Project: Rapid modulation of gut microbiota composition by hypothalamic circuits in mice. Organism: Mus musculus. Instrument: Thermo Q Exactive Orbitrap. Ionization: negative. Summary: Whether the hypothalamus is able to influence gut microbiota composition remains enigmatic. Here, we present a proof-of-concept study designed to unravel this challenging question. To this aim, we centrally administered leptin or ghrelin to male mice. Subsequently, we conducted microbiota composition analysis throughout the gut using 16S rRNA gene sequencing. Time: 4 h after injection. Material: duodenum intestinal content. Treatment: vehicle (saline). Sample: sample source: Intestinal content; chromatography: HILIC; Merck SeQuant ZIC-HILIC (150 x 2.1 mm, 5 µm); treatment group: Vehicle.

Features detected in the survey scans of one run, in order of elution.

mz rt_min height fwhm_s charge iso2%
347.8610 27.11 1.0e5 74 - -
183.0051 27.11 8.1e4 19 - -
313.2386 27.11 7.4e4 39 - -
390.8540 27.11 6.1e4 167 - -
219.0151 27.11 4.5e4 19 - -
217.9922 27.11 4.0e4 29 - -
164.0477 27.11 3.0e4 32 - -
62.0014 27.11 2.5e4 35 - -
182.9980 27.17 2.0e5 74 - -
187.9351 27.17 7.0e4 261 - -
73.9707 27.17 3.7e4 74 - -
68.9958 27.22 6.6e5 45 - -
146.9732 27.22 8.9e4 232 - -
204.9323 27.22 3.8e4 39 - -
127.8713 27.22 3.2e4 42 - -
182.9823 27.27 2.2e5 119 - -
237.8614 27.27 6.5e4 199 - -
188.9338 27.27 3.4e4 29 - -
156.0676 27.27 3.3e4 61 - -
168.8880 27.33 2.5e5 244 - -
118.0240 27.33 3.9e4 39 - -
91.0235 27.33 3.9e4 19 - -
136.0357 27.33 3.5e4 29 - -
148.9812 27.33 3.4e4 29 - -
132.0679 27.33 3.1e4 32 - -
264.8800 27.38 9.6e4 148 - -
349.8580 27.38 6.3e4 163 - -
142.9829 27.38 6.3e4 424 - -
319.8274 27.38 4.1e4 29 - -
432.8384 27.38 4.0e4 29 - -
186.8925 27.38 3.8e4 64 - -
135.0520 27.38 3.6e4 45 - -
304.2362 27.38 3.2e4 45 - -
146.9732 27.44 8.4e4 189 - -
183.0049 27.44 6.9e4 23 - -
316.9212 27.49 3.6e5 141 - -
91.0265 27.49 1.5e5 32 - -
170.9453 27.49 9.9e4 193 - -
193.8548 27.49 6.8e4 131 - -
145.8633 27.49 5.3e4 219 - -
209.9349 27.49 5.3e4 154 - -
154.9294 27.49 5.2e4 109 - -
266.9248 27.49 4.5e4 74 - -
197.0677 27.49 3.6e4 26 - -
192.8563 27.49 3.5e4 80 - -
182.9809 27.54 1.8e5 87 - -
312.9289 27.54 3.5e4 38 - -
183.8989 27.54 3.4e4 64 - -
162.0500 27.54 3.3e4 87 - -
68.9958 27.60 7.2e5 16 - -
374.8800 27.60 9.5e4 147 - -
220.8735 27.60 8.3e4 112 - -
92.0351 27.60 4.2e4 38 - -
185.8460 27.60 3.7e4 29 - -
262.8829 27.65 1.3e5 173 - -
181.9482 27.65 7.8e4 215 - -
232.9320 27.65 7.3e4 102 - -
363.8348 27.65 5.8e4 84 - -
189.8707 27.65 4.0e4 22 - -
174.0419 27.65 2.8e4 13 - -
61.9752 27.65 2.4e4 26 - -
157.9773 27.70 1.8e5 247 - -
90.9900 27.70 8.2e4 83 - -
417.8727 27.70 6.6e4 170 - -
322.8389 27.70 5.5e4 147 - -
173.0829 27.70 3.8e4 29 - -
218.8767 27.76 2.3e5 199 - -
316.9104 27.76 4.8e4 234 - -
106.0058 27.76 4.8e4 29 - -
110.0009 27.76 3.5e4 22 - -
146.9196 27.76 2.3e4 42 - -
171.0786 27.81 4.6e4 154 - -
139.0161 27.81 4.3e4 16 - -
162.0784 27.81 3.6e4 74 - -
120.9025 27.81 3.2e4 35 - -
68.9958 27.86 7.7e5 16 - -
259.8159 27.86 3.2e5 138 - -
107.9951 27.86 7.8e4 354 - -
205.8403 27.86 5.9e4 154 - -
127.8713 27.86 3.8e4 96 - -
155.0474 27.86 3.3e4 29 - -
215.0331 27.92 2.9e4 22 - -
182.9817 27.97 2.9e5 115 - -
253.8267 27.97 8.0e4 119 - -
146.9609 27.97 8.0e4 86 - -
164.8333 27.97 3.9e4 58 - -
209.9197 27.97 3.9e4 41 - -
104.9551 28.02 1.4e5 296 - -
91.0132 28.02 1.0e5 29 - -
262.9373 28.02 5.5e4 173 - -
325.2386 28.02 4.0e4 276 - -
129.9376 28.02 3.4e4 38 - -
86.0001 28.07 7.3e5 109 - -
91.0275 28.07 2.8e5 51 - -
229.9375 28.07 5.6e4 138 - -
125.8742 28.07 5.4e4 141 - -
94.0121 28.07 5.1e4 19 - -
153.9011 28.07 3.9e4 74 - -
180.9006 28.13 1.9e5 289 - -
189.8707 28.13 5.3e4 42 - -
182.9734 28.13 3.8e4 29 - -
141.0206 28.13 3.6e4 54 - -
226.0653 28.13 3.0e4 32 - -
248.9219 28.18 6.2e5 202 - -
289.9020 28.18 2.4e5 186 - -
249.9220 28.18 6.9e4 141 - -
261.8129 28.18 5.6e4 105 - -
222.8303 28.18 5.5e4 141 - -
157.8730 28.18 4.1e4 38 - -
160.8363 28.18 4.0e4 22 - -
162.0571 28.18 3.8e4 87 - -
204.9325 28.18 3.7e4 115 - -
157.0519 28.18 2.8e4 22 - -
68.9958 28.23 7.8e5 22 - -
182.8976 28.23 6.7e4 80 - -
173.0575 28.23 3.7e4 131 - -
275.9056 28.23 3.4e4 61 - -
185.8962 28.23 2.5e4 32 - -
182.9827 28.29 3.1e5 22 - -
291.8990 28.29 9.3e4 119 - -
181.9386 28.29 8.4e4 73 - -
320.8420 28.29 6.2e4 135 - -
146.9479 28.29 3.2e4 45 - -
231.9438 28.34 7.6e5 208 - -
146.9635 28.34 1.6e5 29 - -
332.8951 28.34 1.4e5 163 - -
305.8761 28.34 9.6e4 144 - -
126.8823 28.34 8.4e4 164 - -
217.9923 28.34 6.3e4 147 - -
187.8698 28.34 6.1e4 22 - -
453.3043 28.34 5.3e4 57 - -
207.8375 28.34 4.9e4 138 - -
289.0676 28.34 4.7e4 26 - -
239.0777 28.34 4.5e4 38 - -
194.0830 28.34 3.6e4 109 - -
90.9805 28.39 2.4e5 13 - -
161.8435 28.39 2.2e5 228 - -
150.8877 28.39 9.6e4 67 - -
145.9509 28.39 8.9e4 125 - -
147.9713 28.39 5.6e4 38 - -
224.8276 28.39 5.0e4 125 - -
91.0222 28.39 4.0e4 26 - -
129.0318 28.39 3.4e4 67 - -
239.8588 28.39 3.3e4 32 - -
265.9118 28.39 3.2e4 61 - -
236.9536 28.39 3.0e4 22 - -
256.8219 28.45 8.9e4 96 - -
258.8188 28.45 6.6e4 119 - -
255.0097 28.45 3.6e4 83 - -
219.0149 28.45 3.5e4 51 - -
139.0161 28.45 3.0e4 16 - -
189.0780 28.45 2.8e4 26 - -
235.8646 28.50 7.4e4 147 - -
187.9425 28.50 7.3e4 199 - -
181.9006 28.50 4.7e4 122 - -
236.0054 28.50 2.9e4 22 - -
216.8814 28.55 1.8e5 102 - -
63.9925 28.55 1.2e5 163 - -
159.8463 28.55 1.0e5 106 - -
183.0053 28.55 1.0e5 58 - -
159.9664 28.55 6.0e4 109 - -
187.8727 28.55 5.6e4 35 - -
338.8132 28.55 5.1e4 96 - -
295.8200 28.55 4.7e4 122 - -
100.0048 28.55 3.7e4 64 - -
171.0073 28.55 2.6e4 48 - -
201.8026 28.61 4.6e4 109 - -
450.2858 28.61 4.5e4 96 - -
192.0675 28.61 4.1e4 86 - -
146.0294 28.61 3.4e4 32 - -
141.0319 28.61 3.0e4 77 - -
311.2224 28.61 2.7e4 35 - -
165.0568 28.61 2.7e4 29 - -
251.8384 28.66 3.2e4 96 - -
260.8156 28.71 2.8e4 19 - -
182.9246 28.77 5.2e4 51 - -
191.8634 28.77 3.8e4 70 - -
281.2486 28.77 3.3e4 42 - -
248.8871 28.77 3.2e4 35 - -
138.9719 28.77 3.2e4 26 - -
189.0417 28.77 2.8e4 51 - -
156.0677 28.77 2.6e4 29 - -
91.0152 28.82 8.7e4 19 - -
278.8570 28.82 6.2e4 173 - -
162.0784 28.82 3.1e4 58 - -
115.0413 28.82 3.0e4 77 - -
467.3012 28.87 6.1e4 186 - -
295.2279 28.87 4.6e4 205 - -
170.0470 28.87 3.1e4 26 - -
154.9999 28.87 2.4e4 26 - -
130.0885 28.87 2.3e4 19 - -
169.0631 28.87 2.3e4 13 - -
178.0521 28.87 1.9e4 26 - -
137.0003 28.93 4.5e4 74 - -
232.0463 28.93 4.1e4 112 - -
253.8349 28.93 3.4e4 51 - -
177.9139 28.93 3.3e4 86 - -
183.0188 28.93 2.4e4 48 - -
92.0106 28.98 5.7e4 39 - -
280.8539 28.98 4.6e4 128 - -
220.9272 28.98 4.3e4 144 - -
110.0261 28.98 3.3e4 67 - -
223.9004 29.04 1.0e5 193 - -
112.9910 29.04 7.5e4 29 - -
182.9732 29.04 5.0e4 35 - -
244.9857 29.04 4.4e4 77 - -
110.9866 29.04 2.7e4 32 - -
191.1084 29.04 2.5e4 22 - -
132.8691 29.09 6.6e5 328 - -
91.0277 29.09 2.4e5 51 - -
195.0518 29.09 7.8e4 112 - -
229.0865 29.09 4.0e4 122 - -
304.2362 29.09 3.4e4 103 - -
121.9526 29.09 3.1e4 23 - -
229.0038 29.14 1.8e5 131 - -
173.9664 29.14 9.4e4 122 - -
194.9895 29.14 3.7e4 29 - -
415.2697 29.14 2.4e4 48 - -
61.9903 29.20 7.1e4 32 - -
336.8161 29.20 3.0e4 39 - -
90.9909 29.25 4.9e4 54 - -
327.0947 29.25 3.0e4 51 - -
172.0987 29.25 3.0e4 126 - -
188.0107 29.30 3.8e4 83 - -
242.0523 29.30 3.6e4 71 - -
92.0351 29.30 3.3e4 54 - -
183.0547 29.35 6.0e4 115 - -
281.2485 29.35 3.5e4 32 - -
171.0787 29.35 2.9e4 191 - -
169.0153 29.35 2.4e4 48 - -
66.0097 29.41 3.4e5 134 - -
182.9979 29.41 2.8e5 131 - -
182.9962 29.41 2.2e5 86 - -
246.9272 29.41 4.2e4 134 - -
400.2789 29.41 4.0e4 158 - -
226.0652 29.41 3.6e4 29 - -
289.0674 29.41 3.5e4 123 - -
338.8132 29.41 3.2e4 51 - -
197.0438 29.41 3.1e4 55 - -
311.2227 29.41 2.9e4 19 - -
255.0097 29.41 2.8e4 123 - -
155.0110 29.41 2.4e4 55 - -
91.0073 29.46 6.5e5 58 - -
222.8962 29.46 4.2e4 222 - -
228.9018 29.46 4.0e4 113 - -
178.0521 29.46 3.5e4 22 - -
165.0567 29.46 3.5e4 32 - -
112.0417 29.46 2.7e4 26 - -
329.9229 29.46 2.1e4 32 - -
148.9811 29.46 2.1e4 42 - -
175.0620 29.46 2.1e4 35 - -
182.9815 29.52 4.3e5 158 - -
146.9611 29.52 7.4e4 61 - -
146.0293 29.52 3.0e4 51 - -
91.0101 29.57 1.7e5 38 - -
70.9461 29.57 8.7e4 42 - -
162.0571 29.57 3.2e4 84 - -
146.9751 29.57 3.2e4 58 - -
94.0121 29.57 3.1e4 80 - -
183.0052 29.62 1.4e5 38 - -
182.9748 29.62 6.4e4 55 - -
91.9908 29.62 5.4e4 93 - -
158.9921 29.62 3.7e4 68 - -
154.9294 29.62 3.4e4 107 - -
199.0380 29.62 2.7e4 22 - -
92.0107 29.68 4.2e4 42 - -
151.0411 29.68 2.3e4 45 - -
63.9925 29.73 9.7e4 168 - -
164.8402 29.73 4.5e4 100 - -
141.0207 29.73 3.3e4 191 - -
255.0875 29.73 2.3e4 52 - -
91.0272 29.78 1.8e5 19 - -
140.0113 29.78 5.9e4 103 - -
780.4855 29.78 3.0e4 16 - -
253.8350 29.78 2.9e4 68 - -
229.0062 29.84 2.1e5 247 - -
183.0011 29.84 1.2e5 16 - -
182.9224 29.89 7.0e4 93 - -
101.9821 29.89 3.5e4 68 - -
98.0256 29.89 2.0e4 36 - -
91.0014 29.94 6.2e5 29 - -
228.9851 29.94 2.3e5 78 - -
132.0314 29.94 4.1e4 129 - -
120.0216 29.94 3.4e4 45 - -
100.0048 29.94 3.2e4 39 - -
117.0571 29.94 2.6e4 36 - -
163.0413 29.94 2.6e4 71 - -
207.8376 29.94 2.4e4 23 - -
185.8962 29.94 2.4e4 39 - -
336.8156 29.94 2.4e4 39 - -
185.0572 29.94 2.3e4 45 - -
137.9680 29.94 2.2e4 23 - -
82.9465 30.00 6.9e4 87 - -
162.9136 30.00 2.7e4 48 - -
154.9326 30.00 2.3e4 61 - -
66.0097 30.05 3.5e5 23 - -
112.9912 30.05 6.8e4 45 - -
121.9525 30.05 2.4e4 26 - -
91.0274 30.11 1.5e5 29 - -
182.9962 30.16 2.2e5 68 - -
140.0113 30.16 5.6e4 32 - -
227.0931 30.16 3.5e4 84 - -
187.1092 30.16 2.9e4 36 - -
174.9650 30.16 2.9e4 55 - -
127.0050 30.16 2.7e4 49 - -
156.0676 30.16 2.3e4 32 - -
128.9343 30.22 8.1e5 922 - -
66.0097 30.22 3.8e5 16 - -
229.0062 30.22 2.1e5 42 - -
90.9864 30.22 2.3e4 68 - -
160.0628 30.22 1.9e4 32 - -
205.0364 30.27 2.5e4 42 - -
94.0166 30.27 2.4e4 23 - -
179.0360 30.27 2.0e4 29 - -
91.0282 30.32 1.5e5 36 - -
112.0416 30.32 3.2e4 23 - -
266.1507 30.32 2.0e4 29 - -
156.0319 30.32 1.9e4 84 - -
99.9268 30.38 3.1e4 20 - -
167.0472 30.38 2.7e4 58 - -
169.0153 30.43 3.7e4 71 - -
165.0567 30.43 2.2e4 26 - -
90.9814 30.49 1.5e5 55 - -
183.0010 30.49 1.1e5 20 - -
182.9243 30.49 6.7e4 49 - -
137.0004 30.49 5.2e4 55 - -
193.0875 30.49 3.4e4 58 - -
210.8432 30.49 3.1e4 132 - -
136.0357 30.49 2.5e4 84 - -
145.9247 30.49 2.1e4 45 - -
766.5421 30.49 2.0e4 49 - -
162.0501 30.49 2.0e4 23 - -
185.8961 30.49 1.9e4 13 - -
154.0523 30.49 1.8e4 36 - -
83.0255 30.54 4.5e5 145 - -
84.9912 30.54 8.8e4 161 - -
229.0130 30.54 5.3e4 68 - -
112.8973 30.54 3.7e4 62 - -
112.9828 30.59 6.5e4 45 - -
186.0426 30.59 3.3e4 49 - -
175.0621 30.59 2.9e4 68 - -
251.8384 30.59 2.8e4 42 - -
133.9966 30.59 2.6e4 110 - -
204.9326 30.59 2.6e4 19 - -
222.9029 30.59 2.2e4 39 - -
123.9357 30.59 2.0e4 110 - -
66.0097 30.65 4.4e5 36 - -
122.0373 30.65 4.0e4 55 - -
174.0419 30.65 3.1e4 71 - -
84.0208 30.65 3.0e4 90 - -
82.0301 30.65 3.0e4 29 - -
267.0208 30.65 2.4e4 65 - -
151.0411 30.65 2.4e4 16 - -
162.0783 30.65 2.3e4 55 - -
117.0572 30.65 2.0e4 52 - -
181.0376 30.70 4.4e4 110 - -
195.9767 30.70 3.2e4 65 - -
424.1775 30.70 2.8e4 68 - -
158.0580 30.70 2.6e4 42 - -
255.0876 30.70 2.5e4 26 - -
132.8691 30.76 7.3e5 26 - -
453.3043 30.76 2.5e4 61 - -
124.9852 30.81 4.9e5 177 - -
69.0094 30.81 1.1e5 42 - -
121.9526 30.81 3.2e4 65 - -
141.0318 30.81 3.1e4 162 - -
187.0265 30.81 2.7e4 113 - -
120.9291 30.81 2.7e4 71 - -
180.9244 30.81 2.6e4 94 - -
331.9188 30.81 2.2e4 55 - -
293.1776 30.86 4.4e4 178 - -
181.9483 30.86 3.8e4 71 - -
353.2005 30.86 3.2e4 62 - -
242.0523 30.86 3.1e4 61 - -
91.0215 30.86 2.9e4 84 - -
205.8402 30.86 2.7e4 39 - -
132.0679 30.86 2.2e4 23 - -
192.0347 30.86 1.9e4 23 - -
91.0013 30.92 5.7e5 26 - -
304.2363 30.92 3.6e4 55 - -
157.0518 30.92 3.3e4 97 - -
189.8631 30.92 2.9e4 19 - -
160.0163 30.92 2.6e4 29 - -
148.0295 30.92 2.6e4 52 - -
115.0413 30.92 2.2e4 61 - -
74.9403 30.92 2.1e4 61 - -
90.9806 30.97 1.7e5 19 - -
144.9930 30.97 1.0e5 238 - -
137.0002 30.97 7.6e4 19 - -
140.0114 30.97 6.4e4 90 - -
149.9893 30.97 4.6e4 158 - -
68.0142 30.97 3.0e4 123 - -
94.0122 30.97 2.6e4 48 - -
201.9978 30.97 2.6e4 61 - -
168.0314 30.97 2.6e4 145 - -
208.9859 30.97 2.5e4 23 - -
112.9549 30.97 2.3e4 81 - -
170.0471 30.97 2.2e4 39 - -
338.8129 30.97 1.9e4 26 - -
157.8732 31.03 3.5e4 32 - -
